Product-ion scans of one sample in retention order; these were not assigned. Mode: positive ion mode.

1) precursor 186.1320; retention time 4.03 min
M/Z | 186.1321 | 181.1257 | 180.0201 | 165.1206 | 164.1119 | 163.1154 | 145.1060 | 135.0808 | 127.0961 | 117.0783 | 116.0051 | 108.8987 | 99.0616 | 81.9646
Relative intensity | 89 | 22 | 14 | 14 | 13 | 100 | 24 | 13 | 24 | 16 | 13 | 14 | 21 | 17

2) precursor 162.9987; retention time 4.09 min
M/Z | 162.9989 | 149.0627 | 146.0966 | 146.0629 | 143.9966 | 140.0606 | 139.9793 | 138.9901 | 137.0548 | 128.0471 | 121.9706 | 116.9962 | 99.0582 | 83.9510
Relative intensity | 29 | 44 | 34 | 27 | 37 | 43 | 95 | 36 | 100 | 39 | 27 | 32 | 38 | 41

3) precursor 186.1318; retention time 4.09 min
M/Z | 186.1299 | 181.1276 | 165.1131 | 164.1213 | 163.1157 | 145.1045 | 143.9728 | 139.0137 | 124.0900 | 123.9460 | 121.0655 | 103.0575 | 97.0482 | 77.0045
Relative intensity | 50 | 15 | 11 | 26 | 100 | 38 | 12 | 13 | 12 | 12 | 11 | 11 | 12 | 11

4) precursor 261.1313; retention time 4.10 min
M/Z | 261.1317 | 241.9188 | 238.9500 | 238.9254 | 212.0558 | 203.0342 | 198.9722 | 198.0142 | 186.1125 | 180.0197 | 178.9889 | 171.9521 | 163.0091 | 162.0046
Relative intensity | 100 | 15 | 20 | 14 | 16 | 14 | 15 | 15 | 24 | 17 | 16 | 19 | 14 | 13

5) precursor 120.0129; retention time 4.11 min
M/Z | 116.9662 | 106.0295 | 102.9687 | 97.9890 | 97.0286
Relative intensity | 59 | 35 | 38 | 36 | 100

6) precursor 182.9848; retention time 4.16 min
M/Z | 178.9810 | 177.9763 | 162.0157 | 159.9701 | 156.1430 | 141.9576 | 135.0918 | 125.0286 | 115.9792 | 113.9664 | 105.0471 | 97.9693 | 97.0972 | 84.9578
Relative intensity | 24 | 22 | 32 | 65 | 59 | 47 | 29 | 21 | 21 | 100 | 31 | 31 | 23 | 27

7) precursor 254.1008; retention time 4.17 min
M/Z | 254.1041 | 239.1543 | 237.0514 | 231.0020 | 220.1720 | 214.0145 | 212.0181 | 200.0533 | 195.0014 | 194.0779 | 176.0379 | 172.0946 | 163.1157 | 149.9840
Relative intensity | 46 | 27 | 22 | 22 | 21 | 22 | 25 | 30 | 25 | 25 | 21 | 100 | 27 | 33

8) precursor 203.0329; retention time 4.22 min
M/Z | 180.0251 | 165.9619 | 161.0932 | 160.9847 | 145.0148 | 144.9936 | 143.9953 | 142.9940 | 130.0104 | 117.9768 | 101.9463 | 97.9906 | 96.9600 | 84.9614
Relative intensity | 47 | 55 | 47 | 66 | 42 | 60 | 100 | 53 | 58 | 41 | 41 | 43 | 42 | 51

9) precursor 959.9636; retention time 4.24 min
M/Z | 959.9664 | 904.0687 | 847.1569 | 806.3941 | 781.5215 | 775.3975 | 736.7664 | 686.6827 | 655.6670 | 614.1180 | 575.6640 | 571.0129 | 310.8828 | 236.1614
Relative intensity | 100 | 44 | 39 | 36 | 41 | 38 | 41 | 39 | 43 | 39 | 42 | 37 | 53 | 54

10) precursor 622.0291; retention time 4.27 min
M/Z | 622.0322 | 548.6743 | 540.0031 | 529.0787 | 519.8542 | 441.2977 | 394.9732 | 384.8876 | 368.8669 | 340.9459 | 331.9531 | 290.9446 | 289.9417 | 188.9168
Relative intensity | 100 | 34 | 39 | 24 | 26 | 27 | 27 | 27 | 27 | 25 | 31 | 24 | 23 | 25

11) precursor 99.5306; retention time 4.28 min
M/Z | 97.0424 | 97.0247 | 96.0110 | 88.0219 | 82.0690 | 82.0041 | 79.0159
Relative intensity | 85 | 82 | 69 | 100 | 18 | 60 | 79

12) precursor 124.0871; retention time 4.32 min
M/Z | 124.0858 | 102.0288
Relative intensity | 100 | 10

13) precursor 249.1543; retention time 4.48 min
M/Z | 237.0753 | 233.1185 | 232.1299 | 227.0509 | 227.0299 | 226.0275 | 214.9137 | 208.9773 | 192.9159 | 136.0892 | 136.0717 | 135.1145 | 134.9621 | 124.0841
Relative intensity | 41 | 38 | 37 | 54 | 43 | 28 | 36 | 28 | 40 | 44 | 100 | 40 | 33 | 45

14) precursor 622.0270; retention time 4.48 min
M/Z | 622.0287 | 613.5059 | 609.5677 | 557.9886 | 542.3852 | 532.0859 | 525.3110 | 469.0207 | 441.8353 | 416.9906 | 409.8436 | 393.9823 | 367.7479 | 227.9235
Relative intensity | 100 | 24 | 23 | 24 | 24 | 33 | 31 | 30 | 27 | 24 | 23 | 24 | 24 | 25

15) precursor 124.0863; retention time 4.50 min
M/Z | 124.0851 | 116.9938 | 88.0213 | 79.0140
Relative intensity | 100 | 19 | 24 | 25

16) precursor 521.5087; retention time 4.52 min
M/Z | 507.4839 | 498.4886 | 459.1826 | 456.2604 | 443.9399 | 426.8488 | 406.2212 | 404.9799 | 398.0124 | 393.0462 | 306.8779 | 263.0869 | 161.9798 | 80.9450
Relative intensity | 58 | 74 | 52 | 55 | 60 | 100 | 67 | 64 | 57 | 53 | 65 | 61 | 51 | 53

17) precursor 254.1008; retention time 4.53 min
M/Z | 242.9831 | 237.2284 | 215.1149 | 195.9878 | 194.0748 | 172.0992 | 171.1652 | 167.9267 | 158.1564 | 153.9814 | 141.9755 | 137.0884 | 133.0908 | 87.0466
Relative intensity | 23 | 32 | 33 | 24 | 30 | 100 | 22 | 28 | 22 | 28 | 26 | 23 | 31 | 28

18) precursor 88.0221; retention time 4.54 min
M/Z | 88.0194 | 79.0134
Relative intensity | 100 | 83

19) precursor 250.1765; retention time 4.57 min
M/Z | 237.1026 | 230.0020 | 227.0266 | 222.9797 | 208.0240 | 205.0182 | 193.0068 | 192.8467 | 192.1378 | 189.9174 | 180.9031 | 168.9818 | 136.0937 | 136.0737
Relative intensity | 59 | 80 | 64 | 56 | 53 | 51 | 58 | 49 | 53 | 58 | 65 | 59 | 68 | 100

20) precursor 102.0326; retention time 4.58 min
M/Z | 100.0346 | 97.0288 | 90.0454 | 88.0229 | 84.9556 | 82.0236 | 81.9948 | 79.0164
Relative intensity | 29 | 36 | 9 | 100 | 20 | 7 | 11 | 46

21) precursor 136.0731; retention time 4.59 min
M/Z | 136.0721 | 129.0053 | 128.9827
Relative intensity | 100 | 15 | 10

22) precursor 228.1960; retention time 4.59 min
M/Z | 223.0273 | 211.2451 | 211.1700 | 202.9964 | 193.1551 | 175.1438 | 173.1031 | 170.0198 | 169.9732 | 163.9465 | 145.1029 | 145.0167 | 114.0916 | 109.0994
Relative intensity | 36 | 47 | 35 | 34 | 72 | 37 | 38 | 41 | 48 | 56 | 47 | 39 | 100 | 59

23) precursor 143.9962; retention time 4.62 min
M/Z | 143.9942 | 131.9672 | 122.0123 | 104.0062 | 99.0463 | 98.9869 | 84.9607 | 84.0420
Relative intensity | 42 | 36 | 56 | 43 | 52 | 47 | 100 | 60

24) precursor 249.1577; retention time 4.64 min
M/Z | 231.0991 | 212.0330 | 206.9123 | 189.0072 | 185.8904 | 145.0055 | 138.0895 | 137.0727 | 136.0752 | 132.9194 | 129.0511 | 124.0968
Relative intensity | 24 | 32 | 27 | 29 | 17 | 21 | 3 | 34 | 100 | 27 | 19 | 22

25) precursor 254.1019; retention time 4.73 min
M/Z | 254.1043 | 239.1542 | 237.9254 | 236.1103 | 214.1216 | 213.9222 | 213.0014 | 211.0177 | 173.1017 | 172.0954 | 151.0968 | 98.9834 | 87.0508 | 85.1029
Relative intensity | 100 | 31 | 34 | 28 | 40 | 28 | 24 | 38 | 24 | 76 | 23 | 35 | 48 | 39

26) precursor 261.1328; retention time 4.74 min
M/Z | 261.1322 | 242.0247 | 218.1242 | 203.1082 | 203.0374 | 187.1098 | 184.0007 | 183.0876 | 179.9936 | 173.0467 | 162.9995 | 162.0136 | 98.9834 | 87.0434
Relative intensity | 100 | 25 | 33 | 24 | 35 | 27 | 32 | 37 | 38 | 35 | 29 | 23 | 28 | 29

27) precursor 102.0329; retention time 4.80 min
M/Z | 100.0302 | 97.0280 | 91.0250 | 88.0958 | 88.0217 | 83.0172 | 80.0135 | 79.0689 | 79.0168
Relative intensity | 19 | 83 | 24 | 30 | 100 | 17 | 29 | 8 | 65

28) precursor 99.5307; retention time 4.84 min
M/Z | 99.5298 | 97.5296 | 97.2832 | 97.0279 | 96.5355 | 90.5236 | 88.0208 | 81.5221
Relative intensity | 60 | 50 | 21 | 100 | 27 | 49 | 73 | 52

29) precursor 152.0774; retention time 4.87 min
M/Z | 152.0752 | 150.0762 | 141.0720 | 139.8491 | 138.0655 | 128.0183 | 110.0089
Relative intensity | 65 | 100 | 72 | 6 | 69 | 66 | 54

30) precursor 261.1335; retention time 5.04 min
M/Z | 261.1297 | 238.0384 | 211.0121 | 208.9350 | 203.0370 | 163.0068 | 160.1183 | 143.9936 | 142.9442 | 110.0197 | 109.0272 | 98.9871 | 84.9597 | 82.0258
Relative intensity | 100 | 56 | 66 | 50 | 54 | 52 | 32 | 61 | 42 | 26 | 74 | 61 | 39 | 46

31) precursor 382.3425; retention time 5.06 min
M/Z | 382.3428 | 358.4406 | 350.1107 | 348.2943 | 341.9853 | 327.7137 | 320.2987 | 239.1405 | 235.9292 | 224.1993 | 187.1119 | 166.1693 | 154.0975 | 133.0612
Relative intensity | 100 | 23 | 22 | 40 | 22 | 30 | 22 | 21 | 25 | 21 | 28 | 40 | 26 | 25

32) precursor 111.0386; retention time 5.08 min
M/Z | 99.0122 | 97.0259 | 96.0087 | 89.0221 | 88.0205 | 88.0027 | 87.0021
Relative intensity | 72 | 100 | 56 | 73 | 78 | 14 | 95

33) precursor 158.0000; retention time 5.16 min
M/Z | 156.0411 | 147.0426 | 141.1007 | 106.9898 | 98.9950 | 95.9720
Relative intensity | 82 | 94 | 71 | 100 | 69 | 91

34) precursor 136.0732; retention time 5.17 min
M/Z | 136.0723 | 133.0588 | 124.0521 | 98.0318 | 97.0108
Relative intensity | 100 | 19 | 12 | 1 | 8

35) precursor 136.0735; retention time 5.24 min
M/Z | 136.0740 | 133.0565 | 127.5690 | 124.0522 | 123.5324 | 121.5297 | 90.5975
Relative intensity | 100 | 14 | 12 | 14 | 10 | 16 | 1

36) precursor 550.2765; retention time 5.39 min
M/Z | 519.5000 | 519.0017 | 510.4990 | 473.0863 | 448.9312 | 439.1989 | 437.1888 | 430.3317 | 399.9630 | 354.0239 | 323.1158 | 303.0869 | 197.0835 | 87.0412
Relative intensity | 27 | 23 | 14 | 21 | 15 | 18 | 100 | 20 | 15 | 15 | 16 | 14 | 15 | 20

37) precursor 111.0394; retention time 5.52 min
M/Z | 111.0402 | 109.0194 | 106.0300 | 100.9316 | 100.0188 | 99.0119 | 97.0277 | 96.0133 | 91.0129 | 88.0239 | 87.0027 | 79.0173 | 77.9964
Relative intensity | 20 | 12 | 12 | 10 | 14 | 31 | 100 | 11 | 6 | 38 | 16 | 19 | 18

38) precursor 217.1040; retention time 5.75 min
M/Z | 217.1043 | 213.1603 | 212.9949 | 206.0737 | 194.9736 | 174.9922 | 173.0985 | 172.0877 | 170.9784 | 160.0049 | 158.1543 | 128.0613 | 106.0377 | 82.0203
Relative intensity | 100 | 27 | 18 | 37 | 23 | 30 | 18 | 6 | 25 | 37 | 28 | 14 | 32 | 33

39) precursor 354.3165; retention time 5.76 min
M/Z | 339.3543 | 338.3273 | 335.1155 | 329.0397 | 315.1003 | 313.2888 | 309.2865 | 278.2999 | 232.0790 | 228.9939 | 200.1461 | 198.0366 | 151.1477 | 107.9688
Relative intensity | 70 | 100 | 92 | 79 | 84 | 75 | 70 | 79 | 68 | 97 | 87 | 86 | 94 | 83

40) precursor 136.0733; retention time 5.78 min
M/Z | 136.0744 | 133.0337 | 124.0478 | 119.8435 | 98.9949
Relative intensity | 100 | 39 | 15 | 4 | 24

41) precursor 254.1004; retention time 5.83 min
M/Z | 254.0993 | 239.1565 | 229.9883 | 224.9955 | 210.9286 | 203.0032 | 197.1287 | 193.9981 | 186.1183 | 185.9746 | 172.0984 | 161.1364 | 151.9778 | 99.1158
Relative intensity | 100 | 56 | 45 | 50 | 55 | 41 | 52 | 42 | 38 | 48 | 78 | 74 | 37 | 47

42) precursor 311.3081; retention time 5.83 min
M/Z | 311.3064 | 309.2941 | 309.1298 | 294.2833 | 294.2507 | 288.0258 | 276.1719 | 247.2361 | 246.0309 | 235.0603 | 221.0702 | 189.8418 | 172.1011 | 121.0942
Relative intensity | 100 | 30 | 23 | 37 | 34 | 27 | 30 | 23 | 27 | 29 | 32 | 50 | 30 | 29

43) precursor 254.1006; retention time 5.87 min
M/Z | 254.1015 | 239.1555 | 233.0397 | 232.9334 | 228.9693 | 216.9209 | 210.2209 | 197.1167 | 194.0804 | 183.9674 | 172.0963 | 149.1302 | 143.1007 | 139.0743
Relative intensity | 85 | 60 | 43 | 46 | 33 | 31 | 35 | 31 | 42 | 32 | 100 | 44 | 36 | 33

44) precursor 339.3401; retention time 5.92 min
M/Z | 339.3366 | 337.3178 | 293.1260 | 282.2578 | 281.2099 | 280.1674 | 257.2674 | 257.1016 | 255.2401 | 237.0119 | 236.9201 | 224.0806 | 185.1564 | 149.1380
Relative intensity | 100 | 19 | 15 | 15 | 15 | 14 | 16 | 14 | 16 | 17 | 16 | 16 | 21 | 15

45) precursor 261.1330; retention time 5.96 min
M/Z | 261.1319 | 259.1239 | 256.0956 | 243.1951 | 234.0373 | 230.9452 | 227.0461 | 184.0971 | 183.0902 | 164.9266 | 141.0562 | 136.9192 | 84.9708
Relative intensity | 100 | 13 | 10 | 12 | 1 | 8 | 4 | 10 | 11 | 10 | 20 | 5 | 8

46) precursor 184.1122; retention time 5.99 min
M/Z | 184.1121 | 174.0627 | 162.0076 | 161.0001 | 159.9674 | 157.1460 | 143.0822 | 131.9789 | 125.9865 | 125.0399 | 117.9857 | 116.9750 | 101.9605 | 87.0432
Relative intensity | 100 | 38 | 30 | 57 | 46 | 62 | 45 | 32 | 47 | 56 | 56 | 43 | 36 | 23

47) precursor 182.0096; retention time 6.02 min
M/Z | 177.9840 | 172.9748 | 167.9881 | 159.9657 | 158.9722 | 142.0913 | 141.9563 | 137.0346 | 124.0407 | 113.9641 | 111.9755 | 105.0303 | 103.0510 | 97.9882
Relative intensity | 37 | 47 | 43 | 100 | 30 | 28 | 40 | 29 | 36 | 23 | 32 | 34 | 40 | 29

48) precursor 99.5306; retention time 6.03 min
M/Z | 97.0289 | 97.0127 | 88.0268 | 87.0022 | 82.0255 | 79.0141 | 75.9480
Relative intensity | 89 | 76 | 100 | 80 | 82 | 59 | 6

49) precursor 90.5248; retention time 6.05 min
M/Z | 89.0168 | 88.0534 | 88.0226 | 79.0168 | 78.9843
Relative intensity | 26 | 10 | 100 | 77 | 27

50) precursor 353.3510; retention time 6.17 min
M/Z | 353.3487 | 351.3332 | 331.8833 | 331.3008 | 293.2680 | 272.1479 | 234.0574 | 214.1188 | 207.1563 | 198.9128 | 158.0789 | 155.0513 | 90.9743 | 76.0260
Relative intensity | 100 | 41 | 36 | 70 | 33 | 30 | 29 | 48 | 35 | 45 | 32 | 33 | 32 | 39

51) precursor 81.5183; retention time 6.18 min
M/Z | 79.0161
Relative intensity | 100

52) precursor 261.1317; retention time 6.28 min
M/Z | 261.1291 | 243.1978 | 220.0159 | 203.0398 | 202.9718 | 202.9435 | 199.9973 | 177.0155 | 164.9314
Relative intensity | 100 | 20 | 20 | 15 | 22 | 15 | 2 | 19 | 20

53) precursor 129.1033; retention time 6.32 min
M/Z | 129.1016 | 119.0137
Relative intensity | 100 | 52

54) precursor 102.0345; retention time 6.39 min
M/Z | 100.0347 | 88.0231 | 79.0181
Relative intensity | 10 | 100 | 39

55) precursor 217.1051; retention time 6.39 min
M/Z | 217.1088 | 199.9811 | 198.0962 | 190.1026 | 175.9675 | 161.0712 | 158.0150 | 153.9749 | 151.9756 | 140.9927 | 135.1178 | 133.9187 | 106.8669 | 78.9845
Relative intensity | 100 | 13 | 26 | 20 | 19 | 18 | 26 | 14 | 28 | 19 | 22 | 3 | 24 | 19

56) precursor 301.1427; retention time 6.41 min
M/Z | 301.1389 | 283.1743 | 282.2683 | 275.2016 | 262.0671 | 243.0991 | 218.9030 | 217.0859 | 216.9981 | 215.9333 | 207.1688 | 201.9736 | 190.9558 | 101.9888
Relative intensity | 100 | 23 | 17 | 18 | 20 | 24 | 26 | 25 | 16 | 18 | 24 | 18 | 17 | 24

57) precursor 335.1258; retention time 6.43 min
M/Z | 335.1260 | 327.1528 | 314.2892 | 294.3184 | 293.1530 | 285.9001 | 278.8974 | 274.0379 | 250.2805 | 245.1238 | 236.9566
Relative intensity | 100 | 28 | 23 | 45 | 30 | 54 | 31 | 38 | 25 | 34 | 32

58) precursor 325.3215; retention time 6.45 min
M/Z | 325.3229 | 283.1902 | 282.3061 | 271.1721 | 265.1262 | 254.9127 | 236.9871 | 221.1939 | 212.0876 | 171.0200 | 107.9626 | 101.0749 | 98.1048 | 97.1030
Relative intensity | 100 | 37 | 30 | 31 | 34 | 32 | 28 | 48 | 50 | 59 | 40 | 48 | 45 | 39

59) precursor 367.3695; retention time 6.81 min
M/Z | 367.3659 | 351.3689 | 349.3296 | 327.2313 | 314.0032 | 311.1245 | 306.9060 | 305.2712 | 283.2166 | 227.2129 | 224.2378 | 155.1233 | 145.0960 | 128.0724
Relative intensity | 100 | 39 | 44 | 46 | 31 | 31 | 32 | 34 | 45 | 41 | 34 | 32 | 35 | 39

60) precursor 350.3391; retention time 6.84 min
M/Z | 350.3388 | 321.3087 | 304.2563 | 268.8806 | 250.9591 | 213.2493 | 195.1726 | 179.1849 | 167.1388 | 158.9672 | 123.1079 | 109.0972 | 105.0710 | 98.9529
Relative intensity | 100 | 24 | 52 | 23 | 23 | 30 | 20 | 21 | 29 | 29 | 24 | 25 | 27 | 22

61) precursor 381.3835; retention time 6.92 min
M/Z | 381.3852 | 379.3573 | 365.3586 | 364.3333 | 337.3724 | 337.2154 | 333.9557 | 322.2448 | 309.0665 | 308.8463 | 276.9420 | 257.2450 | 210.9197 | 111.1173
Relative intensity | 100 | 45 | 65 | 48 | 55 | 45 | 69 | 43 | 67 | 44 | 52 | 66 | 53 | 57

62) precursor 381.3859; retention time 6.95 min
M/Z | 381.3839 | 379.3654 | 365.2336 | 345.2735 | 323.2131 | 300.9489 | 298.9071 | 296.1567 | 266.8941 | 239.1133 | 205.0251 | 193.1958 | 177.1162 | 151.1553
Relative intensity | 100 | 37 | 34 | 31 | 34 | 32 | 34 | 38 | 39 | 39 | 35 | 33 | 34 | 30

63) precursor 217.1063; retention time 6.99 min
M/Z | 217.1052 | 193.9289 | 183.0902 | 168.9984 | 157.0490 | 153.9746 | 143.9517 | 115.0883 | 97.0210 | 80.9490
Relative intensity | 100 | 3 | 18 | 11 | 48 | 33 | 3 | 25 | 3 | 40

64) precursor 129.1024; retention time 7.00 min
M/Z | 129.1009 | 87.0544
Relative intensity | 100 | 48

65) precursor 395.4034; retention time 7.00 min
M/Z | 395.4033 | 379.3308 | 374.2521 | 355.0057 | 353.1800 | 352.9447 | 352.4070 | 350.3535 | 348.3320 | 316.8327 | 269.2967 | 195.1213 | 186.1075 | 130.0447
Relative intensity | 100 | 31 | 36 | 26 | 33 | 31 | 30 | 30 | 29 | 36 | 27 | 27 | 33 | 26

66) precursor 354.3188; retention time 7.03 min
M/Z | 354.3178 | 332.3074 | 331.7097 | 331.3026 | 316.8951 | 314.2956 | 313.2900 | 309.2824 | 306.2677 | 297.3064 | 272.2137 | 209.2276 | 125.1334 | 82.9446
Relative intensity | 100 | 33 | 28 | 50 | 26 | 26 | 57 | 28 | 26 | 26 | 24 | 26 | 49 | 36

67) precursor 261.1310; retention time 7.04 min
M/Z | 261.1332 | 222.1852 | 220.8861 | 220.1628 | 219.1580 | 217.1523 | 215.0421 | 202.1054 | 149.0623 | 148.0881 | 128.1106
Relative intensity | 100 | 38 | 33 | 34 | 21 | 22 | 25 | 40 | 13 | 29 | 52

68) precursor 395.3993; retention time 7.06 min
M/Z | 395.4048 | 393.3033 | 378.3470 | 377.3537 | 360.3214 | 353.2875 | 348.3237 | 338.8893 | 332.8772 | 323.3304 | 198.8796 | 171.1474 | 125.0308 | 122.0563
Relative intensity | 100 | 34 | 41 | 32 | 49 | 46 | 34 | 32 | 46 | 37 | 52 | 44 | 37 | 42

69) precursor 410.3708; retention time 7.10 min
M/Z | 408.4543 | 408.0406 | 395.3694 | 376.3312 | 350.1827 | 349.3220 | 280.8543 | 258.0280 | 256.9688 | 229.0795 | 227.8984 | 176.9612 | 143.1190 | 82.0233
Relative intensity | 60 | 51 | 55 | 100 | 60 | 59 | 52 | 65 | 54 | 51 | 52 | 56 | 51 | 50

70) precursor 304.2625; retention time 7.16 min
M/Z | 304.2616 | 302.1608 | 286.1763 | 280.8902 | 276.0893 | 246.1931 | 207.1429 | 206.9655 | 149.1260 | 142.9444 | 135.0505 | 123.0845 | 107.0887
Relative intensity | 100 | 26 | 16 | 27 | 24 | 27 | 37 | 30 | 28 | 20 | 3 | 45 | 32

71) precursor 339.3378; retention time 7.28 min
M/Z | 339.3373 | 337.3228 | 337.1053 | 297.1353 | 284.2448 | 258.9790 | 236.2376 | 221.2292 | 194.9318 | 192.1879 | 142.1321 | 129.1095 | 110.0946 | 83.0878
Relative intensity | 100 | 27 | 26 | 27 | 27 | 31 | 28 | 31 | 28 | 34 | 27 | 44 | 40 | 39

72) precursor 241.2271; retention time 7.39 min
M/Z | 210.1344 | 196.0825 | 181.0933 | 158.1889 | 157.0482 | 138.1076 | 128.1488 | 113.1317 | 112.0284 | 99.1194 | 89.0409 | 77.0819
Relative intensity | 50 | 70 | 59 | 59 | 36 | 8 | 73 | 73 | 8 | 100 | 8 | 55

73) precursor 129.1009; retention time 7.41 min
M/Z | 129.1047 | 125.5242 | 114.5229 | 90.4722 | 85.6220
Relative intensity | 100 | 38 | 45 | 3 | 3

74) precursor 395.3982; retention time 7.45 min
M/Z | 395.3942 | 393.2143 | 379.3673 | 379.3054 | 378.3147 | 377.9977 | 357.1646 | 348.3114 | 295.1911 | 290.2486 | 126.1020 | 125.1304 | 125.0326 | 83.0840
Relative intensity | 100 | 35 | 29 | 19 | 27 | 27 | 24 | 19 | 19 | 24 | 31 | 32 | 27 | 29

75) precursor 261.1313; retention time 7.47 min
M/Z | 261.1307 | 245.1038 | 243.2305 | 219.9910 | 216.2735 | 202.1359 | 179.1077 | 172.0007 | 133.1019
Relative intensity | 100 | 23 | 24 | 18 | 3 | 18 | 40 | 14 | 28

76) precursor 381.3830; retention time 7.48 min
M/Z | 381.3821 | 348.2997 | 339.2354 | 337.3193 | 337.0273 | 322.3215 | 294.2758 | 231.2033 | 204.1222 | 179.1742 | 162.9905 | 154.1560 | 153.1653 | 125.0768
Relative intensity | 100 | 21 | 24 | 19 | 22 | 20 | 20 | 22 | 22 | 20 | 27 | 20 | 27 | 26

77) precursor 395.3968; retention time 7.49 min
M/Z | 395.3987 | 393.2904 | 393.2107 | 353.2872 | 351.3303 | 329.0525 | 255.0956 | 241.1019 | 212.0866 | 190.1200 | 167.0359 | 133.0858 | 112.1081 | 107.9662
Relative intensity | 100 | 27 | 25 | 23 | 27 | 21 | 24 | 23 | 28 | 30 | 21 | 25 | 27 | 23

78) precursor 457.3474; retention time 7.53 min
M/Z | 457.3513 | 455.3634 | 411.2968 | 410.3780 | 350.8161 | 335.0300 | 325.1366 | 306.1564 | 263.2378 | 230.2037 | 224.0792 | 188.0313 | 162.9854 | 133.0835
Relative intensity | 100 | 22 | 16 | 19 | 14 | 20 | 24 | 21 | 14 | 24 | 15 | 22 | 16 | 14

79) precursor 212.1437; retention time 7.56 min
M/Z | 212.1418 | 178.0584 | 169.0826 | 153.0892 | 149.0645 | 125.0726 | 109.0599 | 98.9847
Relative intensity | 100 | 2 | 8 | 17 | 14 | 15 | 17 | 15

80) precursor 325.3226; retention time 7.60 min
M/Z | 325.3221 | 323.3258 | 323.1488 | 303.9294 | 284.1317 | 283.0201 | 281.2635 | 279.9015 | 224.2416 | 181.2064 | 181.0673 | 123.1110 | 111.1153 | 87.0525
Relative intensity | 100 | 32 | 38 | 35 | 54 | 35 | 62 | 33 | 35 | 40 | 43 | 38 | 34 | 45

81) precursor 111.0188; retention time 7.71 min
M/Z | 111.0190 | 109.0202 | 101.8834 | 100.0134 | 98.0065 | 97.0122 | 91.0118 | 77.0955
Relative intensity | 69 | 48 | 6 | 74 | 75 | 100 | 61 | 31

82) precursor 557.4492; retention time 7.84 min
M/Z | 538.2908 | 519.2755 | 500.8887 | 498.2780 | 497.2741 | 462.1939 | 373.0939 | 372.0977 | 371.0988 | 302.2076 | 301.2117 | 249.1135 | 223.0595 | 175.0281
Relative intensity | 16 | 17 | 17 | 16 | 43 | 15 | 21 | 17 | 27 | 37 | 100 | 15 | 18 | 16

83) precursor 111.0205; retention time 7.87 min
M/Z | 109.0237 | 100.0110 | 98.9699 | 98.0070 | 91.0093 | 75.8794
Relative intensity | 100 | 48 | 61 | 98 | 76 | 47

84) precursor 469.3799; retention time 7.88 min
M/Z | 469.3830 | 466.4901 | 437.1753 | 384.3246 | 320.6926 | 315.1059 | 301.2022 | 250.2727 | 249.1856 | 242.8521 | 224.0878 | 173.1023 | 136.0766 | 135.0049
Relative intensity | 100 | 55 | 64 | 71 | 49 | 46 | 46 | 65 | 49 | 52 | 45 | 50 | 50 | 49

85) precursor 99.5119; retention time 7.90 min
M/Z | 99.5124 | 91.4989 | 87.9994
Relative intensity | 100 | 35 | 35

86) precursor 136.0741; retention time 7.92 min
M/Z | 136.0735 | 117.9620
Relative intensity | 100 | 19

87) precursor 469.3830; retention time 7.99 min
M/Z | 469.3789 | 429.3135 | 382.3285 | 323.2297 | 318.3299 | 318.2200 | 316.2935 | 287.1771 | 283.1191 | 249.1170 | 220.1917 | 198.1111 | 172.0970 | 83.0615
Relative intensity | 100 | 46 | 55 | 34 | 35 | 37 | 36 | 45 | 36 | 42 | 53 | 50 | 35 | 52

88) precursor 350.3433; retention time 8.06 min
M/Z | 350.3438 | 323.1703 | 322.3090 | 315.0757 | 308.3258 | 263.2715 | 239.2114 | 236.1891 | 212.0761 | 197.1451 | 141.1315 | 124.0878 | 121.0327 | 109.1019
Relative intensity | 100 | 15 | 16 | 14 | 27 | 13 | 18 | 19 | 17 | 16 | 21 | 15 | 15 | 15

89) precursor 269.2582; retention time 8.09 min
M/Z | 253.1427 | 226.2446 | 221.1480 | 211.1172 | 210.0613 | 200.8570 | 195.0722 | 194.1846 | 186.1141 | 176.0235 | 172.0975 | 169.1079 | 157.0873 | 89.0555
Relative intensity | 90 | 78 | 88 | 70 | 65 | 67 | 83 | 78 | 100 | 93 | 78 | 67 | 85 | 80

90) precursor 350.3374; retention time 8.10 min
M/Z | 350.3390 | 333.3090 | 331.2324 | 321.3111 | 309.3355 | 308.3346 | 169.1357 | 149.1313 | 137.1245 | 137.0896 | 133.0988 | 129.0856 | 109.0972 | 80.9479
Relative intensity | 100 | 17 | 16 | 21 | 34 | 20 | 19 | 19 | 17 | 18 | 18 | 18 | 20 | 17

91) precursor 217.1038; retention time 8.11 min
M/Z | 217.1030 | 194.9576 | 177.0901 | 175.1192 | 174.0960 | 159.0915 | 157.0668 | 136.0811 | 114.0673 | 98.0249 | 80.9452
Relative intensity | 100 | 44 | 59 | 33 | 38 | 22 | 28 | 52 | 34 | 4 | 80

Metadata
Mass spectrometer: maXis
Study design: Skin swabs from Hadza people and from chimpanzees, plus environmental items such as repellents, were profiled by untargeted LC-MS/MS. The design compares skin of different body sites and species against control blanks.
Run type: blank
Method: C18 reversed-phase, positive mode, maXis
Study: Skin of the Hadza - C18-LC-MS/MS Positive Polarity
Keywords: food, honey, plants, environment
